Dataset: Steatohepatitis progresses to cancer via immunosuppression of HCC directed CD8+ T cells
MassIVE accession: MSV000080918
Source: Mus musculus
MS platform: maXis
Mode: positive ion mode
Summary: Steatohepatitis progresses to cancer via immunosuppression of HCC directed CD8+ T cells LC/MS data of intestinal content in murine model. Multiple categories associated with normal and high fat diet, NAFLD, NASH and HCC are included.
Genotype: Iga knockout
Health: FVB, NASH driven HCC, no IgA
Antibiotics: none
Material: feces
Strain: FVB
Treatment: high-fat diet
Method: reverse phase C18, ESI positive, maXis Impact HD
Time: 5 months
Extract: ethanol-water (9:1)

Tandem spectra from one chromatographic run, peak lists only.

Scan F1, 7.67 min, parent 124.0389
mid, 15–50 %: 80.051. high, > 50 %: 124.038.

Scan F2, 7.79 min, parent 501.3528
low, ≤ 15 %: 104.109,126.020,133.098,165.097,207.054,313.274,447.247,449.253,459.256,467.276,499.263,499.305,499.357. high, > 50 %: 501.352.

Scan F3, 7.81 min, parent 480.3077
low, ≤ 15 %: 124.999,340.289,462.293,464.311. mid, 15–50 %: 104.108,165.089,181.023,184.072,327.286,425.340,443.350. high, > 50 %: 313.274,339.288,480.313.

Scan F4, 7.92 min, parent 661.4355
low, ≤ 15 %: 230.156,258.092,332.167,389.190. mid, 15–50 %: 661.434. high, > 50 %: 229.154.

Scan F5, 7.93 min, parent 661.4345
low, ≤ 15 %: 230.155,389.186,659.339,659.433. mid, 15–50 %: 661.437. high, > 50 %: 229.152.

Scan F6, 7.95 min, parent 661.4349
low, ≤ 15 %: 173.072,183.119,183.149,187.121,229.119,230.156,231.161,367.231,389.191,441.224,642.424,659.389. mid, 15–50 %: 661.438. high, > 50 %: 229.153.

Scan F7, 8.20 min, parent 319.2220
low, ≤ 15 %: 121.101,184.049,188.935,190.006,228.980,241.121,253.149,285.098,295.187,300.147,301.205,317.180. mid, 15–50 %: 205.170. high, > 50 %: 319.219.

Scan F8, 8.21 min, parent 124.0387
low, ≤ 15 %: 99.946. high, > 50 %: 124.039.

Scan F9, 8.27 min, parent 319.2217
high, > 50 %: 136.923,167.025,198.109,199.146,199.179,207.084,233.157,236.163,237.113,272.166,281.122,312.167,317.170,317.248.

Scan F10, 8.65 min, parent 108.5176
low, ≤ 15 %: 99.015. mid, 15–50 %: 95.014,105.014. high, > 50 %: 87.005,96.010.

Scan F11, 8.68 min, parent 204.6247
low, ≤ 15 %: 81.073,84.089,85.032,91.007,93.071,97.098,131.002,132.005,137.132,162.104,184.115. mid, 15–50 %: 149.012,167.020. high, > 50 %: 193.116.

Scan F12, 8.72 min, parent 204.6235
low, ≤ 15 %: 79.057,98.975,112.990,122.100,133.103,193.068,193.244. mid, 15–50 %: 121.102,130.999,167.020,184.110,202.120. high, > 50 %: 149.011,193.116.

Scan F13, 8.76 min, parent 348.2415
low, ≤ 15 %: 121.103,223.047,225.045,237.215,311.226,330.270,337.158. mid, 15–50 %: 202.120,311.263,329.197,329.245,329.272. high, > 50 %: 311.190,348.245.

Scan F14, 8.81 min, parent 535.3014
low, ≤ 15 %: 125.002,176.991,184.071,283.255,341.304,443.249,517.283,519.301,532.291,532.331,532.367,533.384. mid, 15–50 %: 195.001. high, > 50 %: 535.300.

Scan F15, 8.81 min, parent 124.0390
low, ≤ 15 %: 108.055. high, > 50 %: 124.039.

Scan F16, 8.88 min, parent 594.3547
mid, 15–50 %: 136.042,139.049,159.079,175.052,295.158,323.115,358.110,414.280,552.263,591.364,594.351. high, > 50 %: 193.062,304.093,322.104.

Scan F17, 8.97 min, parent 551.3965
low, ≤ 15 %: 149.012,197.118,263.238,313.271,355.213,548.367,551.402. mid, 15–50 %: 206.125,243.144,337.203,375.261,549.381. high, > 50 %: 374.258,374.760.

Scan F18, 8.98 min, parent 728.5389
low, ≤ 15 %: 197.121,243.144,337.204,374.761,375.261,551.398,551.902,552.401,552.903. mid, 15–50 %: 374.257,378.268. high, > 50 %: 377.265.

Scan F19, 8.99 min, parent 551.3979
low, ≤ 15 %: 112.025,121.031,131.001,197.116,206.123,243.145,263.236,313.272,337.204,375.260,548.371. mid, 15–50 %: 374.758,549.371. high, > 50 %: 374.258.

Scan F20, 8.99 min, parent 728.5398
low, ≤ 15 %: 197.114,243.141,319.197,337.203,374.759,375.257,551.400,551.900,552.393,552.894,725.422. mid, 15–50 %: 374.257,378.268. high, > 50 %: 377.264.

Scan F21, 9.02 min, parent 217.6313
low, ≤ 15 %: 98.979,109.099,112.991,123.114,132.007,163.150,198.120,215.130. mid, 15–50 %: 95.086,131.000,149.012,167.020. high, > 50 %: 197.118,206.123.

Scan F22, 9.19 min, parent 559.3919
mid, 15–50 %: 126.024,263.235,335.163,337.270,381.738,383.238,384.242,409.203,413.195,538.352,541.387,556.367. high, > 50 %: 557.378,559.398.

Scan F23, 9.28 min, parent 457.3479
low, ≤ 15 %: 115.036,165.093,216.002,331.294,336.167,337.201,374.256,393.357,395.377,409.201,438.324,455.248,455.297. high, > 50 %: 457.347.

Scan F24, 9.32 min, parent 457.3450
low, ≤ 15 %: 115.038,136.047,160.087,234.063,285.177,326.201,331.217,331.268,377.966,455.206,455.310. mid, 15–50 %: 325.312,455.348. high, > 50 %: 457.350.

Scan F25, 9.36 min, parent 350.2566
low, ≤ 15 %: 93.018,106.068,109.102,130.998,148.100,149.010,223.052,311.201,331.171. mid, 15–50 %: 112.028,231.144,313.205,331.214. high, > 50 %: 350.255.

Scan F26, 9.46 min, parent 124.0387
low, ≤ 15 %: 80.051,113.966,114.963. high, > 50 %: 124.040.

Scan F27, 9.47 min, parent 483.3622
low, ≤ 15 %: 185.095,189.161,260.165,313.268,352.252,391.205,426.405,437.212,462.308,480.357,481.258,481.314. mid, 15–50 %: 481.362. high, > 50 %: 483.363.

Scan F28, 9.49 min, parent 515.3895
low, ≤ 15 %: 131.002,142.025,223.046,313.202,332.222,351.261,387.237,513.308. mid, 15–50 %: 231.142,331.213,513.354,515.386. high, > 50 %: 350.257,350.759.

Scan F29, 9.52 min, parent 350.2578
low, ≤ 15 %: 85.104,131.003,149.013,167.023,223.049,239.235,240.147,240.239,313.276,331.286,331.316. mid, 15–50 %: 313.204,331.218. high, > 50 %: 350.257.

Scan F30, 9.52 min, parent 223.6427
low, ≤ 15 %: 119.045,136.049,142.942,179.177. mid, 15–50 %: 93.075,95.085,131.001,159.972,167.021,194.130,222.112. high, > 50 %: 149.013,203.127,212.136.

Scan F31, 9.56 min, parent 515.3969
low, ≤ 15 %: 112.029,142.025,223.048,313.205,351.262,387.237,457.253,501.395,512.295. mid, 15–50 %: 231.143,331.217,350.758. high, > 50 %: 350.257,513.357.

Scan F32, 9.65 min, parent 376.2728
low, ≤ 15 %: 81.072,109.103,112.030,121.035,131.002,223.046,244.151,265.247,283.261,339.285,357.230,357.293. mid, 15–50 %: 339.218. high, > 50 %: 376.272.

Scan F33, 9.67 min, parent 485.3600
low, ≤ 15 %: 95.085,123.073,133.103,163.111,191.102,197.079,203.152,313.294,321.271,482.369,483.309,483.344,483.379. high, > 50 %: 485.357.

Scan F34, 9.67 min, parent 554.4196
low, ≤ 15 %: 112.028,131.001,297.679,340.222,343.219,357.229,377.277,485.365,551.376,552.371. mid, 15–50 %: 244.150,339.215,376.775. high, > 50 %: 376.274.

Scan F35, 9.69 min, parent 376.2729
low, ≤ 15 %: 112.026,121.034,149.014,167.020,244.141,244.167,253.157,321.209,339.286,357.231. mid, 15–50 %: 223.048,265.250,339.218. high, > 50 %: 376.272.

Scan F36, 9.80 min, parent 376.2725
low, ≤ 15 %: 112.029,131.002,135.116,149.012,223.048,247.242,266.255,357.229,358.305. mid, 15–50 %: 265.251,339.219,339.289,357.300. high, > 50 %: 376.274.

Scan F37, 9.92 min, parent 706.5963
low, ≤ 15 %: 169.156,313.268,376.274,703.446,703.577,704.428,704.466,704.566. mid, 15–50 %: 184.072,349.266,351.302,380.287. high, > 50 %: 350.302,379.283.

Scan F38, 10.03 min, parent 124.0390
low, ≤ 15 %: 78.036,79.055,83.060,98.060,116.970. high, > 50 %: 124.040.

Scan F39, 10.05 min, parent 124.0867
low, ≤ 15 %: 107.062. high, > 50 %: 124.087.

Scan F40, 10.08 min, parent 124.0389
low, ≤ 15 %: 115.961. high, > 50 %: 124.040.

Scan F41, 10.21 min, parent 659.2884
low, ≤ 15 %: 205.203,301.209,339.288,340.289,345.211,495.265,639.313,640.477,655.452,656.460,656.488,657.378,657.475. high, > 50 %: 659.289.

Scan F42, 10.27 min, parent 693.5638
low, ≤ 15 %: 339.284,351.220,352.284,353.265,366.303,633.371,637.300,690.450,690.502,691.450. mid, 15–50 %: 351.286,365.302,691.511. high, > 50 %: 693.563.

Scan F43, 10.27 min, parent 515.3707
low, ≤ 15 %: 210.185,234.081,235.092,239.230,405.298,477.396,497.315,497.366,498.335,503.132,512.340,512.456. high, > 50 %: 513.353,515.369.

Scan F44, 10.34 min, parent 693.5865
low, ≤ 15 %: 351.224,353.257,353.292,364.289,366.306,413.316,690.492,691.419,691.474,691.518. mid, 15–50 %: 352.290,363.285,365.302. high, > 50 %: 351.285.

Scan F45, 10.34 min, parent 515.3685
low, ≤ 15 %: 149.132,161.130,188.090,211.151,227.146,239.235,243.184,257.243,451.759,497.374,498.299,512.336. high, > 50 %: 513.353,515.372.

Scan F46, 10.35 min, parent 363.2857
low, ≤ 15 %: 85.101,95.085,116.063,123.111,127.142,226.958,241.246,324.206,325.960,337.105,360.768,361.166,361.280. high, > 50 %: 363.287.

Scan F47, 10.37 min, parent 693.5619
low, ≤ 15 %: 203.177,299.256,351.235,352.291,353.258,353.278,363.289,365.297,381.295,690.498,691.945. mid, 15–50 %: 351.284,691.501. high, > 50 %: 693.564.

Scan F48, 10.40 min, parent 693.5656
low, ≤ 15 %: 335.292,352.291,353.260,354.273,365.302,366.304,381.299,674.456,690.458,690.504,691.391. mid, 15–50 %: 351.284,691.508. high, > 50 %: 693.562.

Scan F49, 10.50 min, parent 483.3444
low, ≤ 15 %: 135.115,153.045,206.125,316.969,335.144,343.351,358.374,404.817,464.377,480.319,480.827,480.934,481.374. high, > 50 %: 483.344.

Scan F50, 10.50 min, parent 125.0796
high, > 50 %: 102.972.

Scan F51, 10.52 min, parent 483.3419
low, ≤ 15 %: 98.983,121.094,203.067,243.137,305.000,313.271,359.239,378.339,439.338,480.314,481.280,481.312. mid, 15–50 %: 481.381. high, > 50 %: 483.344.

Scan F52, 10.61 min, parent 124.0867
low, ≤ 15 %: 115.962. high, > 50 %: 124.087.

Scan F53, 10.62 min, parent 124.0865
low, ≤ 15 %: 78.032,80.050. high, > 50 %: 124.088.

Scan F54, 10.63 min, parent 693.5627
low, ≤ 15 %: 295.190,355.268,356.266,381.298,513.389,520.334,657.376,690.432,690.499,691.246,691.438,691.589. mid, 15–50 %: 691.505. high, > 50 %: 693.563.

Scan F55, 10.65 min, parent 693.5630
low, ≤ 15 %: 184.074,256.140,283.266,353.271,381.300,382.302,551.498,618.693,690.400,690.481,691.410,691.492,691.504. high, > 50 %: 693.564.

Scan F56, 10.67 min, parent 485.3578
low, ≤ 15 %: 105.069,173.092,219.205,274.156,276.159,315.279,319.261,431.233,443.268,467.505,482.332,482.377. high, > 50 %: 483.341,485.357.

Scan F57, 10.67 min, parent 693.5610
low, ≤ 15 %: 225.221,300.275,311.246,353.271,381.297,382.291,690.429,690.469,690.510,691.403,691.453,691.511,691.577. high, > 50 %: 693.563.

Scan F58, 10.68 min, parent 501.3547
low, ≤ 15 %: 131.083,219.059,440.356,443.292,484.330,498.405. mid, 15–50 %: 140.071,457.370,483.339,485.357,498.359,499.340,499.383. high, > 50 %: 501.347.

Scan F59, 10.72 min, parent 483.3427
low, ≤ 15 %: 103.056,191.085,262.010,313.277,315.275,425.364,435.369,447.307,463.415,480.340,481.246,481.366. mid, 15–50 %: 481.329. high, > 50 %: 483.346.

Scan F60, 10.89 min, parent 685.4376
low, ≤ 15 %: 284.145,612.027,612.372,617.672,682.489,682.744,683.077,683.480. mid, 15–50 %: 215.139,611.351,611.695,618.018,683.517. high, > 50 %: 685.439.
